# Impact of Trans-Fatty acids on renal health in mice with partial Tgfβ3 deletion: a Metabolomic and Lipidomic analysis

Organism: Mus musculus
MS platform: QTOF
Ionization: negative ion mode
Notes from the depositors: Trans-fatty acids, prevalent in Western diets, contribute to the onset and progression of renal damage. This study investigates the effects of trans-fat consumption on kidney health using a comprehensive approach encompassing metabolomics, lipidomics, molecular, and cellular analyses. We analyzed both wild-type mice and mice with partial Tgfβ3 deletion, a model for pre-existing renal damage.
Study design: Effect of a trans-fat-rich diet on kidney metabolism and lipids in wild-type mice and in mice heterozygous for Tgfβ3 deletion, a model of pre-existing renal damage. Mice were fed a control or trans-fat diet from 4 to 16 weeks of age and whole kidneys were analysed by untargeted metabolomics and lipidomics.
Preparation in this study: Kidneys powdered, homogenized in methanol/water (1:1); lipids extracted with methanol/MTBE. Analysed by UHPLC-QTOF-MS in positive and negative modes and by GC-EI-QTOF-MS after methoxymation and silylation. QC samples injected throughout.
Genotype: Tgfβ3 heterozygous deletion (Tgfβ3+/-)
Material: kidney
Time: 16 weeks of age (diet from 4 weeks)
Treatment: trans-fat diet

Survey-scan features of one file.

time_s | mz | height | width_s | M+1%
500 | 758.497 | 8.8e2 | 17 | -
503 | 745.048 | 1.2e3 | 162 | -
504 | 352.858 | 1.7e3 | 45 | -
504 | 796.513 | 1.2e3 | 37 | -
507 | 672.027 | 1.2e3 | 333 | -
510 | 746.045 | 1.4e3 | 173 | 55
510 | 352.862 | 1.4e3 | 7 | -
512 | 523.989 | 1.3e3 | 187 | -
516 | 294.182 | 8.9e2 | 344 | -
517 | 666.005 | 8.5e2 | 383 | -
518 | 292.983 | 9.2e2 | 22 | -
519 | 441.253 | 8.3e2 | 31 | -
522 | 225.005 | 1.1e3 | 142 | -
522 | 311.961 | 9.1e2 | 60 | -
522 | 386.984 | 8.5e2 | 32 | -
526 | 146.960 | 1.4e3 | 7 | -
526 | 211.916 | 8.5e2 | 53 | -
527 | 754.077 | 2.9e3 | 555 | -
528 | 299.936 | 2.9e3 | 296 | -
528 | 440.888 | 8.4e2 | 357 | -
529 | 330.953 | 1.9e3 | 185 | -
529 | 449.971 | 1.8e3 | 295 | -
530 | 670.029 | 1.9e3 | 338 | -
530 | 180.916 | 1.3e3 | 31 | -
530 | 812.510 | 1.1e3 | 20 | 44
530 | 371.958 | 8.6e2 | 167 | -
532 | 374.955 | 2.4e3 | 263 | -
532 | 255.942 | 1.2e3 | 133 | -
535 | 448.976 | 1.4e3 | 325 | -
535 | 699.123 | 1.1e3 | 203 | -
537 | 956.982 | 1.9e3 | 15 | 63
539 | 180.899 | 1.1e3 | 12 | -
539 | 296.992 | 1.0e3 | 35 | -
540 | 170.871 | 8.5e2 | 168 | -
542 | 301.932 | 1.4e3 | 181 | -
542 | 289.907 | 1.0e3 | 145 | -
542 | 248.080 | 8.6e2 | 46 | -
543 | 244.972 | 1.3e3 | 100 | -
546 | 256.935 | 1.4e3 | 19 | -
546 | 156.997 | 8.9e2 | 65 | -
546 | 129.937 | 8.5e2 | 105 | -
547 | 300.937 | 8.9e2 | 55 | -
548 | 327.186 | 1.0e3 | 19 | -
548 | 818.551 | 8.4e2 | 26 | -
549 | 146.962 | 1.3e3 | 19 | -
549 | 597.011 | 8.9e2 | 381 | -
549 | 151.894 | 8.4e2 | 58 | -
550 | 176.950 | 8.9e2 | 16 | -
550 | 291.883 | 8.9e2 | 54 | -
552 | 521.992 | 2.2e3 | 296 | -
552 | 402.976 | 1.2e3 | 176 | -
552 | 61.989 | 1.1e3 | 20 | -
554 | 671.030 | 9.7e2 | 332 | -
554 | 816.539 | 8.7e2 | 52 | 45
559 | 180.915 | 1.3e3 | 6 | -
560 | 948.990 | 2.6e3 | 6 | 92
560 | 971.991 | 1.0e3 | 7 | 44
562 | 241.058 | 1.1e3 | 137 | -
563 | 352.861 | 1.8e3 | 46 | -
563 | 239.905 | 1.3e3 | 57 | -
563 | 554.223 | 1.2e3 | 20 | -
563 | 140.900 | 1.0e3 | 115 | -
564 | 373.045 | 8.6e2 | 101 | -
564 | 122.931 | 8.5e2 | 80 | -
565 | 288.936 | 1.6e3 | 387 | -
565 | 564.251 | 1.2e3 | 17 | -
565 | 534.346 | 1.0e3 | 14 | -
566 | 242.944 | 3.0e3 | 356 | -
566 | 519.327 | 2.9e3 | 14 | 33
566 | 485.274 | 2.5e3 | 12 | -
566 | 560.215 | 2.0e3 | 21 | 35
566 | 887.671 | 2.0e3 | 10 | 68
566 | 546.189 | 1.9e3 | 15 | 39
566 | 514.276 | 1.5e3 | 12 | 46
566 | 486.276 | 1.4e3 | 12 | -
566 | 174.878 | 9.9e2 | 101 | -
567 | 950.946 | 1.6e3 | 84 | -
567 | 495.323 | 1.3e3 | 11 | -
567 | 137.899 | 9.8e2 | 32 | -
567 | 128.932 | 9.7e2 | 70 | -
567 | 114.934 | 8.6e2 | 13 | -
568 | 548.186 | 2.1e3 | 13 | 32
568 | 552.267 | 1.5e3 | 16 | -
568 | 297.243 | 8.4e2 | 85 | -
569 | 533.343 | 2.5e3 | 13 | -
569 | 420.844 | 1.4e3 | 369 | -
569 | 242.980 | 9.6e2 | 34 | -
569 | 974.932 | 9.0e2 | 156 | -
570 | 397.227 | 1.1e3 | 253 | -
570 | 175.962 | 1.0e3 | 130 | -
571 | 310.931 | 1.7e3 | 401 | -
572 | 209.928 | 1.1e3 | 146 | -
573 | 160.989 | 1.7e3 | 139 | -
573 | 299.027 | 1.3e3 | 328 | -
574 | 338.874 | 1.4e3 | 89 | -
575 | 176.950 | 1.1e3 | 13 | -
575 | 184.877 | 9.8e2 | 48 | -
575 | 120.939 | 8.7e2 | 78 | -
580 | 920.595 | 1.8e3 | 15 | -
582 | 180.915 | 1.1e3 | 10 | -
582 | 211.918 | 9.8e2 | 18 | -
584 | 921.600 | 9.7e2 | 24 | -
584 | 158.892 | 8.9e2 | 74 | -
588 | 248.080 | 1.1e3 | 40 | -
589 | 96.939 | 9.8e2 | 19 | -
590 | 798.528 | 1.9e3 | 20 | 53
591 | 294.954 | 9.3e2 | 104 | -
592 | 915.599 | 8.4e2 | 75 | -
594 | 429.048 | 2.1e3 | 192 | -
594 | 225.006 | 1.0e3 | 159 | -
598 | 211.021 | 1.0e3 | 72 | -
600 | 726.118 | 9.8e2 | 169 | -
601 | 326.905 | 8.5e2 | 47 | -
602 | 283.008 | 9.6e2 | 168 | -
604 | 206.988 | 2.8e3 | 9 | -
604 | 146.962 | 1.3e3 | 15 | -
605 | 844.486 | 1.0e3 | 16 | -
606 | 291.883 | 9.5e2 | 40 | -
607 | 725.122 | 1.4e3 | 134 | -
609 | 503.066 | 1.4e3 | 209 | -
609 | 558.233 | 1.2e3 | 15 | -
609 | 281.967 | 8.4e2 | 19 | -
610 | 327.185 | 1.3e3 | 519 | -
610 | 549.338 | 9.8e2 | 11 | -
610 | 258.915 | 8.4e2 | 20 | -
611 | 568.262 | 9.8e2 | 15 | -
612 | 255.943 | 1.4e3 | 43 | -
612 | 295.990 | 1.2e3 | 9 | -
613 | 365.925 | 8.4e2 | 6 | -
614 | 176.951 | 9.6e2 | 30 | -
614 | 443.830 | 8.7e2 | 61 | -
614 | 560.231 | 8.6e2 | 14 | -
615 | 465.921 | 9.6e2 | 242 | -
616 | 201.895 | 9.1e2 | 86 | -
617 | 301.932 | 1.4e3 | 250 | -
621 | 151.896 | 8.7e2 | 24 | -
622 | 180.900 | 1.4e3 | 269 | -
623 | 211.916 | 9.7e2 | 40 | -
623 | 437.949 | 9.0e2 | 160 | -
624 | 183.011 | 1.2e3 | 86 | -
624 | 814.107 | 9.4e2 | 63 | -
627 | 182.897 | 9.3e2 | 39 | -
628 | 144.923 | 9.5e2 | 152 | -
629 | 311.962 | 8.9e2 | 82 | -
630 | 357.027 | 1.7e3 | 176 | -
631 | 239.905 | 1.2e3 | 78 | -
631 | 671.030 | 9.8e2 | 256 | -
631 | 241.058 | 9.5e2 | 31 | -
633 | 225.917 | 1.0e3 | 16 | -
634 | 180.917 | 1.3e3 | 65 | -
634 | 289.907 | 1.0e3 | 141 | -
635 | 1084.661 | 1.4e3 | 16 | 86
635 | 1038.656 | 1.4e3 | 13 | 67
636 | 383.353 | 1.1e3 | 30 | -
636 | 258.915 | 8.4e2 | 36 | -
637 | 819.067 | 1.6e3 | 253 | -
637 | 57.952 | 1.0e3 | 44 | -
637 | 152.898 | 9.1e2 | 68 | -
638 | 146.958 | 1.4e3 | 6 | -
640 | 281.968 | 1.0e3 | 20 | -
640 | 221.974 | 9.6e2 | 10 | -
644 | 102.934 | 2.1e3 | 332 | -
648 | 218.886 | 9.2e2 | 89 | -
650 | 800.137 | 1.2e3 | 200 | -
651 | 742.504 | 8.7e2 | 15 | -
652 | 794.510 | 1.7e3 | 14 | 44
653 | 876.604 | 1.3e3 | 14 | 60
653 | 742.545 | 1.3e3 | 16 | -
653 | 239.907 | 9.3e2 | 16 | -
654 | 329.958 | 1.3e3 | 202 | -
654 | 262.859 | 1.1e3 | 45 | -
654 | 868.569 | 9.9e2 | 83 | 54
655 | 878.088 | 1.1e3 | 188 | -
656 | 316.948 | 1.4e3 | 248 | -
656 | 151.895 | 8.9e2 | 47 | -
657 | 403.048 | 1.3e3 | 178 | -
657 | 255.942 | 1.3e3 | 86 | -
657 | 430.048 | 8.8e2 | 92 | -
660 | 281.964 | 9.1e2 | 5 | -
660 | 161.894 | 8.6e2 | 38 | -
661 | 236.950 | 9.6e2 | 140 | -
661 | 808.041 | 8.7e2 | 63 | -
662 | 129.976 | 2.2e3 | 274 | -
662 | 818.066 | 2.1e3 | 260 | -
662 | 719.535 | 9.7e2 | 22 | -
662 | 652.102 | 8.9e2 | 36 | -
663 | 123.878 | 8.7e2 | 27 | -
665 | 394.892 | 1.1e3 | 297 | -
665 | 256.952 | 9.6e2 | 12 | -
666 | 376.951 | 1.3e3 | 241 | -
666 | 176.952 | 8.3e2 | 16 | -
667 | 1022.662 | 1.0e3 | 13 | 77
667 | 121.029 | 8.6e2 | 130 | -
668 | 821.064 | 1.0e3 | 195 | -
669 | 225.916 | 1.3e3 | 68 | -
672 | 226.966 | 1.5e3 | 339 | -
673 | 110.979 | 1.5e3 | 10 | -
674 | 117.930 | 1.5e3 | 214 | -
675 | 799.140 | 1.5e3 | 202 | -
675 | 129.937 | 8.7e2 | 120 | -
